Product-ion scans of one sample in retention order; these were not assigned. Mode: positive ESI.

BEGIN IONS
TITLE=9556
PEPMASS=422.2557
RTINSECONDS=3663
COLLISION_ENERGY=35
142.8141 17
157.1630 34
168.9975 47
171.1299 25
219.1442 32
269.1169 16
279.2734 27
283.2398 22
299.0279 18
311.2198 100
324.3225 12
332.1877 17
355.4132 57
361.9900 32
372.7172 34
373.3308 23
375.1602 23
385.2991 59
386.1562 12
390.9992 21
405.2478 38
END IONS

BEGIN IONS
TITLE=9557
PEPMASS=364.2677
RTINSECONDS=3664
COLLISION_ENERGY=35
207.2514 17
211.0882 34
250.9296 100
270.1770 15
315.3234 80
323.3365 51
328.2802 64
329.2632 56
347.1198 61
355.7919 87
END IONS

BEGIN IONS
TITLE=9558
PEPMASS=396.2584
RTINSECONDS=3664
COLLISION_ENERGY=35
161.0726 7
215.1610 25
239.0493 8
269.0640 10
274.0684 8
279.1239 11
315.8296 2
337.2558 16
340.0561 3
361.0602 10
368.3074 17
378.3420 100
378.9936 9
381.2188 3
382.8710 15
387.1152 7
END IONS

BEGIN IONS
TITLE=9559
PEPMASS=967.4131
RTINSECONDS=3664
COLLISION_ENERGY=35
734.7700 21
837.1531 31
901.1237 31
957.8796 100
END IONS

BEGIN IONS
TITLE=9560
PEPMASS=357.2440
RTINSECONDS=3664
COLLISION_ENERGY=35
155.0478 1
160.8690 2
189.1343 2
208.9807 1
223.1878 1
226.9229 2
241.2512 2
252.9747 2
274.1862 1
283.2707 2
290.2724 1
293.2610 2
294.9972 2
297.3242 2
302.8111 1
311.2027 4
315.9001 5
320.8674 3
339.2920 100
347.6991 2
END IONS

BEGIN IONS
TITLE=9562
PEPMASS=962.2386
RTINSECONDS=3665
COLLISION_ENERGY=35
541.0482 13
853.0094 100
END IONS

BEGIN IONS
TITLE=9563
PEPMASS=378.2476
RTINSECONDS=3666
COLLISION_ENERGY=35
137.0373 100
150.9716 26
164.9847 50
171.0083 83
175.0991 64
185.0248 68
209.0890 14
329.1838 62
337.2396 27
342.1661 65
342.9016 16
359.9683 59
361.0353 50
END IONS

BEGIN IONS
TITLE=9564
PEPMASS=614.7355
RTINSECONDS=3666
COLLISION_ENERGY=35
261.1852 28
471.0521 81
501.2405 38
525.2920 53
552.9438 72
558.9294 98
567.8116 100
577.0590 33
579.4955 50
609.9620 70
END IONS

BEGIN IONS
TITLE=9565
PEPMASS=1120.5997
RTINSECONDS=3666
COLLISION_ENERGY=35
757.9275 100
874.9879 67
END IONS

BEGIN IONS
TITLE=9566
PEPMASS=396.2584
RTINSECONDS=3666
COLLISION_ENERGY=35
141.1118 2
155.9109 8
223.8914 5
227.2173 3
230.7477 4
256.9552 6
269.2994 3
281.0937 3
283.3065 11
296.2713 3
308.1175 6
309.1057 6
311.8246 4
321.7824 10
325.1771 4
329.0199 3
336.1068 9
337.1291 3
342.2199 8
355.6516 20
358.2743 3
360.2406 6
361.3888 15
367.8023 3
372.9913 8
378.3570 100
386.6877 16
387.4778 12
END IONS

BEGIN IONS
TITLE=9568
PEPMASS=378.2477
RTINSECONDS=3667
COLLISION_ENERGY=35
126.9985 6
145.0331 15
149.0218 10
154.9993 14
161.0677 10
165.2100 9
167.0939 5
180.9106 5
185.1239 5
216.9446 16
223.1056 6
227.1089 5
243.2651 8
249.2412 5
264.8602 8
270.9045 5
281.0959 8
288.8999 18
300.8445 9
303.2840 7
315.0032 6
330.8308 7
342.9478 83
346.7607 15
360.3463 100
361.1257 77
363.1916 6
369.2870 15
END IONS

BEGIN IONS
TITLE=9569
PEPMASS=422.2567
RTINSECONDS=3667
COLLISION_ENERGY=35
152.8483 8
155.1434 19
159.1688 3
183.0547 5
247.2958 26
253.2597 14
257.2444 14
261.0018 9
265.2502 66
281.3324 6
283.3269 19
288.2183 18
308.2222 11
328.8484 6
337.2993 16
343.8853 4
353.1291 6
364.3920 18
369.2816 27
373.4261 23
385.4088 4
386.9203 53
391.2592 35
403.2053 15
404.3920 100
405.4673 5
END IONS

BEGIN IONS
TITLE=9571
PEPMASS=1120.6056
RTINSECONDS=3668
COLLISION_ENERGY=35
473.1723 33
594.5990 9
779.5417 30
890.3218 100
969.8130 18
1097.0139 63
END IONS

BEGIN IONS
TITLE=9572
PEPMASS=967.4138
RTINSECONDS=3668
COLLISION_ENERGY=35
827.7775 17
908.8627 42
937.0786 35
941.5420 12
944.3328 89
945.0034 100
948.9199 50
958.1893 55
958.8069 19
END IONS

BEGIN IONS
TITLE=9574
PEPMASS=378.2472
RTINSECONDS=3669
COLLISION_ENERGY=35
120.9265 10
133.1754 9
140.9716 24
144.8765 11
146.9040 19
148.8227 20
155.0685 13
161.0429 8
177.0835 7
213.2538 9
220.9403 8
230.9090 12
243.1723 28
270.9130 11
288.9924 12
296.2060 10
306.3419 10
327.2942 13
328.6639 9
329.2822 8
336.8248 18
342.1444 49
343.0585 43
346.9298 15
350.1451 11
359.9557 100
361.0510 85
369.0868 8
END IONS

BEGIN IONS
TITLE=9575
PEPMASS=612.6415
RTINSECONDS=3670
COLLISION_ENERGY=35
335.0076 100
442.4641 22
479.5661 23
547.5862 37
570.9539 11
593.9421 17
594.8878 50
603.2956 19
END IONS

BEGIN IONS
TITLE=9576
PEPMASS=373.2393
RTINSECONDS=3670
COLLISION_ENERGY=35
154.9077 10
171.1624 2
185.1918 2
196.9130 4
199.0203 6
211.0371 2
213.0879 5
243.2448 5
245.2520 3
253.1823 4
261.1856 3
264.8552 3
267.9545 7
269.3362 2
277.2930 2
279.2377 24
293.0673 3
298.9860 2
306.2455 3
308.1641 5
324.2333 5
326.9752 15
335.1997 9
336.8484 14
355.1555 100
356.0283 3
356.8575 7
371.3203 8
END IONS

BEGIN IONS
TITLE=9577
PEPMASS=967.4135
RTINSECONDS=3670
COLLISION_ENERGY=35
889.7711 88
931.7505 92
950.5730 100
END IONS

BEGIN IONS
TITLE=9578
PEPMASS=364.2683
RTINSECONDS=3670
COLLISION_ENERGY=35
121.0662 15
138.8773 11
151.1598 10
170.9070 8
183.1828 16
195.1594 30
214.8132 15
219.1569 21
235.0903 31
269.2134 12
276.1290 11
291.9385 22
295.2890 35
297.1899 13
298.7909 18
301.0925 10
305.7789 15
310.9367 19
315.0681 17
318.2946 29
320.7227 19
323.2136 30
327.9874 24
328.9359 100
333.3633 13
341.3627 50
345.7234 47
347.2694 50
END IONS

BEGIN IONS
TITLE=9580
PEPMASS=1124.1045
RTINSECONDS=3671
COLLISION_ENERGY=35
548.6489 45
611.9332 28
653.9772 61
1033.8359 14
1073.1650 29
1120.3951 100
END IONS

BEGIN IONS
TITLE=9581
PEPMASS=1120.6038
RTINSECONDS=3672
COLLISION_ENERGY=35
665.0654 24
790.0003 70
890.1387 42
989.7672 33
1054.0398 100
1096.3628 38
END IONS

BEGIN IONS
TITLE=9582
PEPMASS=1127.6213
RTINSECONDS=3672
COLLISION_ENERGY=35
931.7965 92
1027.9507 100
END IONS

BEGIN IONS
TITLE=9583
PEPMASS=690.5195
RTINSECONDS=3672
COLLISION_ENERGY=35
374.9647 20
525.6084 46
611.0178 36
644.3613 67
645.9155 22
654.0107 25
667.3568 82
671.9477 9
673.7438 100
675.9156 41
END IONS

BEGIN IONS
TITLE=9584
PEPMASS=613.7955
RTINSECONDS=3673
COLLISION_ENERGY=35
252.1980 39
299.3420 30
407.2615 59
423.2770 100
441.4158 28
539.3161 38
560.5493 37
591.5773 63
595.3073 31
END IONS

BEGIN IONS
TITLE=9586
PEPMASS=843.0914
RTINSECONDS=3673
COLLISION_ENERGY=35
653.2017 100
677.2059 74
688.9523 50
834.5551 28
END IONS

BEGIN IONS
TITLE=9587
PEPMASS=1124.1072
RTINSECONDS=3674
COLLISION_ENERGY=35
735.1232 21
879.2797 71
1104.1245 100
END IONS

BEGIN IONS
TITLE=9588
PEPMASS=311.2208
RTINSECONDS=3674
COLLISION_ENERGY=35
114.9647 2
151.1577 2
155.1022 1
181.1898 1
187.2175 2
209.1023 4
211.2625 2
217.2453 1
227.2766 2
237.2164 2
250.0674 2
251.1633 2
253.1105 5
257.2185 2
263.0959 2
265.2973 2
267.2625 2
275.1499 10
293.2410 100
297.2367 5
307.2352 4
END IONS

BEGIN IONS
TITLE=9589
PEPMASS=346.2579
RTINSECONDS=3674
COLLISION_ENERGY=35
123.0797 11
143.0970 10
152.9953 20
169.0394 11
191.0185 9
194.9323 10
215.0596 9
239.0680 13
241.1919 24
251.0727 10
253.2487 25
255.0318 14
269.0575 11
270.7410 31
275.2810 33
279.1593 8
283.0003 14
293.2202 20
300.0645 18
300.8608 18
301.9711 17
303.3044 13
305.0576 22
310.8475 33
315.0861 26
317.7977 10
328.2014 85
329.0606 100
END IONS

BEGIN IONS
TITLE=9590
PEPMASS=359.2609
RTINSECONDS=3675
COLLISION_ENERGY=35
111.0570 2
135.1071 6
188.0907 2
191.1010 2
200.9910 3
213.0712 2
227.1449 2
241.1350 2
247.0459 2
275.0394 2
281.1204 2
297.3697 1
301.1962 7
310.3473 2
315.9027 2
318.1733 11
322.9330 10
323.9515 4
325.1229 2
333.0327 2
341.2185 100
342.1371 5
347.2783 2
END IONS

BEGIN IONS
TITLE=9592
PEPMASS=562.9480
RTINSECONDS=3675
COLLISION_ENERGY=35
179.3331 100
END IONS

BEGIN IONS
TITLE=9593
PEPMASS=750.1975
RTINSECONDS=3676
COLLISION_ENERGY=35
295.0676 26
434.3840 23
536.1166 14
652.4567 4
703.6439 30
714.6940 50
723.1876 23
731.9090 100
733.0016 25
735.4852 34
END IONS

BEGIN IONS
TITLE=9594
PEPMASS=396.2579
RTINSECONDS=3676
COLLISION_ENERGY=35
292.2651 5
354.7679 7
361.6390 13
378.4063 100
END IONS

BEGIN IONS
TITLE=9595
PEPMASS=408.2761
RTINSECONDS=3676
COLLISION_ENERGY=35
121.0701 12
211.2457 19
213.1501 17
267.0656 19
286.9985 19
298.0153 7
323.1036 12
327.0426 18
337.4183 62
354.1114 10
355.4121 4
357.3819 33
362.1501 8
363.0769 6
372.0782 24
372.7610 34
376.7714 13
381.4688 28
391.3925 100
END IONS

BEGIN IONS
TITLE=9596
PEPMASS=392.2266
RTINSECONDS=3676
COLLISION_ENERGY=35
121.0221 20
149.0590 73
260.2369 27
279.1773 45
279.9724 62
351.2527 13
356.7223 100
357.3354 66
373.7717 14
375.2380 45
END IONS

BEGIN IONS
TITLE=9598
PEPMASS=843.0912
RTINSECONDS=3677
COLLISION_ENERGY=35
685.7937 10
786.2736 100
END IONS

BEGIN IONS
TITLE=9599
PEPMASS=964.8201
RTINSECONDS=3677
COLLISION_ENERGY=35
946.2440 100
END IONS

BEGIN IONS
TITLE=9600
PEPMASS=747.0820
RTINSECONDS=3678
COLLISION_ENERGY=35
666.3118 89
692.4523 37
700.3486 49
703.3612 100
729.0261 64
END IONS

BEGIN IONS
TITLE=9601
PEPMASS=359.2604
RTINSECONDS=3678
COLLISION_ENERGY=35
133.0206 2
244.0053 3
247.2780 3
255.7607 3
256.7099 1
265.1423 3
269.3032 4
284.6986 2
309.2208 1
313.1318 7
321.2337 3
340.1150 2
341.2540 100
342.1421 3
350.1203 5
END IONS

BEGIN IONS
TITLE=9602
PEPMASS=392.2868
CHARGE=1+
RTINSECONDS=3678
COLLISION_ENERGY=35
119.0872 5
149.0308 48
149.9962 20
150.9552 6
156.8995 8
167.0242 13
167.9155 8
174.0101 5
182.9796 10
195.0505 5
211.9999 9
212.9943 12
249.0464 29
252.9696 12
261.2473 6
279.1655 57
279.8231 100
305.2093 8
308.9662 7
331.0516 17
333.8295 11
342.1443 4
343.2707 25
357.2686 2
364.8739 11
375.3889 32
END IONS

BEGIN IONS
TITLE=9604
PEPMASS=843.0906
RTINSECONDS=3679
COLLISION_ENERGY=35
259.7943 32
275.2978 13
668.1566 100
669.0892 18
687.8748 27
781.7662 26
838.6823 23
END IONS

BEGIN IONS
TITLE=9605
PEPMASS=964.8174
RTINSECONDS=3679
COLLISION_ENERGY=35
329.7253 28
487.1420 16
913.9139 76
946.6647 100
958.5083 28
END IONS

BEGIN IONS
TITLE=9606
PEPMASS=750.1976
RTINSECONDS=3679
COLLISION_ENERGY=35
485.5155 100
694.1780 15
732.3144 12
END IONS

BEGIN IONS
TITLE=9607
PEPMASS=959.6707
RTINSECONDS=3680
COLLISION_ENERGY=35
887.9322 64
914.0252 100
922.9359 50
929.2092 33
940.9431 32
END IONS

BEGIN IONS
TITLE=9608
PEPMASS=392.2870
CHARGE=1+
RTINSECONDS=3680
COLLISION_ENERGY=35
125.1550 30
134.9608 19
148.9073 11
150.1823 87
151.0093 21
179.0482 48
192.9771 32
195.1656 10
204.9116 45
216.9958 16
221.0103 30
237.1843 100
260.9768 13
271.8915 13
279.9017 40
338.7846 48
343.1599 51
373.9312 8
375.3396 29
END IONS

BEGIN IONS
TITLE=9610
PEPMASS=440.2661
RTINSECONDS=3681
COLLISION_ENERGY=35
147.0889 7
170.9883 10
173.1755 12
179.0497 9
200.9744 47
215.1524 7
227.1177 20
277.1082 13
282.9671 16
297.1953 18
307.3536 8
325.0977 11
342.9089 22
353.2010 21
355.0289 16
366.0784 10
369.3234 9
384.3116 33
385.3528 9
386.9630 24
393.8191 29
398.8854 9
404.3178 17
404.9345 43
413.6867 13
422.3461 100
431.2836 56
432.1378 48
END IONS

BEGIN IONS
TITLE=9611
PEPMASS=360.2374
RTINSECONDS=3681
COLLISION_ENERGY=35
127.0322 12
155.0011 7
167.1867 5
168.9873 7
171.9599 7
182.9897 17
197.8498 5
201.0396 7
209.1399 8
220.0508 21
230.9922 13
235.0191 14
237.1168 7
249.1723 7
253.1074 16
270.9844 11
286.9865 4
289.3493 14
293.3401 25
307.0837 25
311.1609 11
315.3873 5
319.2158 6
324.7356 49
329.1419 7
333.8247 4
342.1451 100
343.0541 65
END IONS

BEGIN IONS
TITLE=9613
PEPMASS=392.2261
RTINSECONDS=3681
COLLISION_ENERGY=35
115.0189 15
117.0536 13
148.9550 61
150.0611 25
167.1637 30
167.9805 38
186.8489 17
212.0806 17
229.2790 28
236.8292 13
247.0577 21
253.1246 18
261.1967 37
265.2071 12
266.9566 21
268.9193 15
279.0510 72
280.1547 36
291.1112 23
307.3321 21
320.9089 12
325.1938 38
343.0449 69
356.8316 94
360.1131 31
374.1446 62
375.0235 100
383.7256 24
END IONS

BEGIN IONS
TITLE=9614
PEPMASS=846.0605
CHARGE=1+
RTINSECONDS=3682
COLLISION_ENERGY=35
674.8362 19
781.8585 48
809.2513 100
827.2967 26
END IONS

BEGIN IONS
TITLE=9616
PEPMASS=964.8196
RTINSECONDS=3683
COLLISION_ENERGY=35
270.0417 23
406.3802 25
558.3759 45
803.9123 100
903.1027 92
END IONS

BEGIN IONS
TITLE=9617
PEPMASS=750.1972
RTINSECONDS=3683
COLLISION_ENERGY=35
378.9295 50
484.9029 45
493.3432 44
540.2214 95
620.9921 67
658.8776 100
END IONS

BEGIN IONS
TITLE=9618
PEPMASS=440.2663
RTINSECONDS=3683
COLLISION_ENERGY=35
160.9031 24
168.8445 41
180.8445 18
188.9982 27
195.1042 16
235.0752 22
253.0843 19
257.1192 27
269.1313 44
269.8297 25
293.1703 31
308.1687 14
313.1118 17
329.1225 20
351.4289 26
364.3193 18
365.9078 100
367.1337 24
380.4527 40
381.9699 24
393.9757 31
395.2674 29
399.2129 18
405.1451 51
421.1170 27
422.2034 86
431.0681 81
432.3609 44
END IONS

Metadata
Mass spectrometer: LTQ-FT (Thermo Fisher Scientific)
Run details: blank injection
Title: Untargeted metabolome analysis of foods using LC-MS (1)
